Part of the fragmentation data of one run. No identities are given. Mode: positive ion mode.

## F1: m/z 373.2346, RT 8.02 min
97.1004 9
105.0665 9
123.0789 10
135.0784 9
156.1445 10
159.0409 13
160.0887 10
169.1065 11
202.9635 9
211.1533 9
226.1965 15
240.0752 13
245.2278 12
263.2330 12
284.9994 10
331.3006 12
355.0703 17
359.2446 9
371.2216 23
371.2874 19
371.3419 17
373.2395 100

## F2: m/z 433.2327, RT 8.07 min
81.0698 6
85.0999 7
119.0819 8
120.9645 9
149.1326 7
184.0718 17
193.0790 7
194.9981 9
234.1378 7
247.0746 7
273.1754 8
273.2142 7
285.1853 7
314.2721 10
398.2526 7
410.7514 8
413.3459 7
414.3733 7
415.2198 13
416.2281 7
431.3911 7
433.2297 100

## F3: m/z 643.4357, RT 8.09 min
89.0585 94
103.0744 100
123.0745 44
133.0863 65
141.0838 26
145.1205 76
159.1382 54
162.1182 28
177.1117 38
184.0889 34
189.1463 35
191.1313 33
203.1694 39
230.1210 33
271.1500 29
381.2490 36
413.9171 32
441.2719 27
494.3161 27
579.8109 26
640.4125 40
641.7974 31

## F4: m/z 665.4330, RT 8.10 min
86.0965 10
87.0787 10
89.0607 16
133.0860 9
184.0690 14
203.1691 9
228.9826 7
310.2277 7
341.3026 11
373.2344 12
386.2752 12
429.1643 8
507.9683 7
547.3287 8
633.4142 11
641.8859 7
649.4111 7
661.8995 9
662.4048 12
662.9435 19
663.4132 16
665.4238 100

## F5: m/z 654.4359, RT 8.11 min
87.0786 36
88.0844 18
89.0553 18
107.0722 18
117.0568 18
133.0864 24
154.1041 24
184.0742 100
244.1443 20
319.1951 34
417.2366 25
443.2884 43
502.3281 27
526.2841 23
557.2458 17
634.6000 18
651.3013 19
651.4226 19
651.4445 21
651.7437 29
651.9188 22
652.4260 50

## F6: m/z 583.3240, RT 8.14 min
98.9840 16
155.0087 100
168.1319 13
175.1331 19
184.0726 49
187.1347 12
249.0507 12
299.1405 21
317.0612 17
341.3095 55
342.3072 36
421.2700 15
465.2281 11
475.2826 13
526.2835 17
565.3162 35
566.3126 16
569.0354 14
580.4019 12
580.6830 15
581.3812 19
583.3232 17

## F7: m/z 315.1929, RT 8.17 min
79.0546 3
81.0698 4
107.0843 4
117.0685 8
133.1007 6
145.1315 4
147.1134 9
168.1107 4
171.1151 5
173.1291 6
181.1054 6
185.1567 4
208.9896 3
218.1671 4
237.1792 4
238.1793 3
241.1948 5
265.1911 5
283.2145 6
284.2080 4
299.1373 4
315.1939 100

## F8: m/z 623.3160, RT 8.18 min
89.0619 17
101.0965 34
104.1056 24
115.1123 13
133.0845 19
184.0732 70
191.1308 20
205.1329 12
265.0066 15
274.9305 14
283.0183 40
337.2273 13
381.3033 16
443.2621 21
461.2556 12
475.9954 15
477.9908 14
524.3701 15
540.0133 23
620.4164 12
621.3994 100
623.3167 89

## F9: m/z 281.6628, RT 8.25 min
81.0679 23
83.0838 20
85.0982 24
104.1182 17
112.9902 74
118.9213 40
120.0641 17
135.1335 15
162.9467 41
166.0349 15
167.0495 16
184.0717 100
192.9563 17
198.9679 26
206.0550 19
211.1696 14
216.9713 16
235.2359 16
247.2436 20
252.1536 18
265.1327 20
280.0071 15

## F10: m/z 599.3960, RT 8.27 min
86.0954 17
89.0591 19
104.1062 21
145.0871 12
177.1135 11
184.0719 14
188.0370 12
205.1434 19
237.1570 12
250.1177 11
287.1335 14
299.1354 30
303.1358 16
341.3029 32
373.2288 10
487.2864 10
570.3557 12
579.1646 11
596.3574 20
597.3797 24
597.7055 17
599.3877 100

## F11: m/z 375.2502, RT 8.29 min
119.0161 8
163.0573 8
172.1168 9
177.1152 7
184.0740 7
203.1354 7
203.1650 8
226.1067 7
228.9083 8
248.2366 9
249.2271 11
256.9033 7
257.0887 9
261.1551 8
278.2068 7
319.2553 8
331.2715 7
331.2997 16
336.8216 7
372.2023 8
373.2358 75
375.2552 100

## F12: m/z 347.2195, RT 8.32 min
85.1007 5
116.0572 5
131.9600 4
181.0803 3
190.9863 3
201.1584 6
202.0057 5
208.0584 6
217.1551 5
228.1244 4
230.1242 6
259.1266 3
278.9071 3
292.0938 7
293.1538 6
301.2484 4
325.2007 5
326.1968 5
327.2722 4
333.2992 4
345.2483 9
347.2224 100

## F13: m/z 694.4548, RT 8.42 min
87.0791 12
101.0960 8
144.1116 8
159.1359 16
177.1089 11
184.0707 12
191.1256 9
260.1636 8
266.1754 7
266.2525 7
275.0998 6
319.2533 6
321.1228 7
339.1296 7
355.2245 11
372.2690 9
432.2702 9
536.9193 7
552.2761 7
646.7070 7
692.4710 13
694.4470 100

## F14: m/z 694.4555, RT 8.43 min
87.0424 10
103.0766 17
143.1086 14
145.0811 9
147.0611 9
184.0722 31
185.0770 10
191.8654 13
222.2758 9
227.1632 11
345.1591 10
355.2363 19
361.1989 9
361.2606 16
362.1699 10
387.1982 13
517.3700 10
534.3937 9
603.3987 14
691.4931 10
691.9482 12
694.4536 100

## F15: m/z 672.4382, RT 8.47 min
89.0612 15
99.0832 10
101.0941 13
151.1467 8
184.0733 45
185.0178 10
193.1310 10
201.1281 10
230.1542 10
244.1677 9
246.1462 13
249.1029 8
341.1304 9
345.1788 8
478.3571 9
503.7708 9
530.3415 9
533.3666 11
624.8711 8
669.0138 10
670.4445 15
672.4319 100

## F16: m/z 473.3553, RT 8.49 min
95.0841 49
109.1001 85
123.1172 87
133.1030 51
137.1312 61
140.0668 48
147.1192 48
215.1424 55
219.2052 48
223.1730 55
231.2124 100
235.1759 62
262.1860 60
281.1597 65
327.2344 62
341.2485 71
365.2750 69
391.3332 64
438.3417 48
453.3319 61
455.3396 100
461.5313 65

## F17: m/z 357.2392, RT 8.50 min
83.0804 2
135.0076 2
138.0563 2
147.1148 2
163.0170 2
184.0802 3
199.1242 1
216.1130 2
227.1082 2
244.1824 2
245.8898 2
246.0833 2
251.2455 2
253.9350 2
300.1176 3
300.1979 2
311.2849 2
315.1638 4
350.3085 2
355.2270 9
355.2825 17
357.2415 100

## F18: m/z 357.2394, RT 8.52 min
97.0703 2
124.9989 2
137.0914 3
143.9927 2
161.0925 3
163.1482 2
183.0329 2
187.0850 2
202.1137 2
210.1235 2
218.1601 2
219.2091 2
227.0073 3
257.0565 2
268.0166 3
291.2658 2
303.6771 3
319.2640 3
347.1314 2
355.2235 10
355.2808 33
357.2397 100

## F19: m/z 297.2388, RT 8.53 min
81.0704 8
93.0675 11
95.0853 13
109.0999 12
134.9570 7
149.1321 9
165.1240 10
184.0766 8
189.1127 10
192.0662 12
222.0716 7
224.0987 7
239.1998 21
240.0444 9
249.1793 11
255.9485 10
257.1260 11
263.1602 14
280.2353 10
284.1868 7
295.2626 10
297.2425 100

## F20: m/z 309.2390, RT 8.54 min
127.1094 8
133.0662 5
137.0114 8
156.0276 8
158.9258 6
162.9895 6
163.1419 6
165.0061 9
173.0752 6
180.8630 8
184.1243 6
230.1345 7
247.9009 5
248.8053 5
269.1257 6
278.2311 6
283.1530 6
291.0533 5
291.1664 11
297.6900 10
307.1486 7
309.2361 100

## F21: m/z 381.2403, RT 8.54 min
123.0805 9
123.1165 7
124.9988 6
183.1132 6
191.8613 7
207.0291 7
221.0316 7
223.0971 7
231.1389 7
245.0383 7
265.1448 7
308.1098 7
309.1813 7
320.1563 6
325.0445 6
325.2605 6
338.3337 8
363.2878 7
371.3215 8
379.2482 8
379.3274 7
381.2418 100

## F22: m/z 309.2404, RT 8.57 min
121.0103 10
125.0959 8
139.1488 8
150.0623 8
155.0847 5
157.0471 8
160.1187 8
175.0274 7
179.1049 9
184.8894 7
216.0006 6
219.0045 5
239.1101 7
263.1657 11
265.1972 6
270.1488 10
298.1870 8
309.2415 100

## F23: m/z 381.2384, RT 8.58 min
81.0679 6
145.1002 7
153.0850 6
169.1031 8
184.0674 6
185.0803 9
193.0844 8
195.1203 6
211.9787 6
216.2182 8
219.1249 9
236.2556 6
259.0031 5
261.1250 7
265.2596 7
292.9038 5
302.1571 7
345.2707 6
348.0537 8
362.2959 6
379.2393 8
381.2418 100

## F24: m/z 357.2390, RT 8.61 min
80.9478 5
81.0688 6
111.0794 4
113.1346 4
120.0783 5
130.0840 4
175.1135 5
181.1586 4
184.0741 11
184.9134 4
194.0459 5
198.8608 4
252.0890 4
264.2736 5
274.8537 4
312.2950 7
315.1819 7
319.2614 6
325.2943 5
336.6932 5
355.2821 37
357.2388 100

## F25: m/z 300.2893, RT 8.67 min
81.0686 14
85.1008 16
97.1017 10
110.0714 11
124.0804 8
133.0989 13
185.0927 12
191.1315 11
200.0347 13
212.9852 9
230.2119 18
245.2219 8
249.1353 11
253.0686 13
253.2512 11
255.1071 10
260.1673 11
280.2324 10
282.2767 16
283.1103 12
283.2673 37
300.2906 100

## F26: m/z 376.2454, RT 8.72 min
97.0674 4
102.0839 3
109.0999 2
119.0156 3
130.0746 5
144.0787 3
149.1301 4
171.1164 4
177.1156 3
181.0196 4
184.0694 3
195.1215 3
204.1056 3
229.1494 3
233.1589 3
236.2319 3
261.0911 3
299.1207 3
301.7404 3
303.0486 3
316.2234 2
376.2480 100

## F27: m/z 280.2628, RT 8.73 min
79.0561 25
81.0661 37
83.0862 44
95.0862 100
109.1020 32
121.1016 25
123.1108 30
126.1215 24
128.1084 50
143.1293 28
147.1131 30
161.9896 33
163.0705 26
165.1616 23
185.1490 28
185.1663 25
196.1683 26
238.2136 32
245.2271 87
246.9989 30
263.2377 49
264.2445 89

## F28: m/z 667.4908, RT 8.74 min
184.0745 6
333.2396 31
334.2400 7
357.2393 100
358.2438 26

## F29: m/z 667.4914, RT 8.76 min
184.0715 7
333.2390 11
334.2343 4
357.2406 100
358.2435 15
361.1758 4
665.4191 5

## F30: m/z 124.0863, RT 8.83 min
83.0593 8
124.0853 100

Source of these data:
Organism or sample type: Homo sapiens
Mass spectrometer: maXis 4G
Preparation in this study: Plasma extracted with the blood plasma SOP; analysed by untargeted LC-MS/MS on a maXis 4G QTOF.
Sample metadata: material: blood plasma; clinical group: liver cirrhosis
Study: Nobel twin study blood plasma
Tags: blood, serum, twins, NAFLD, Cirrhosis
Repository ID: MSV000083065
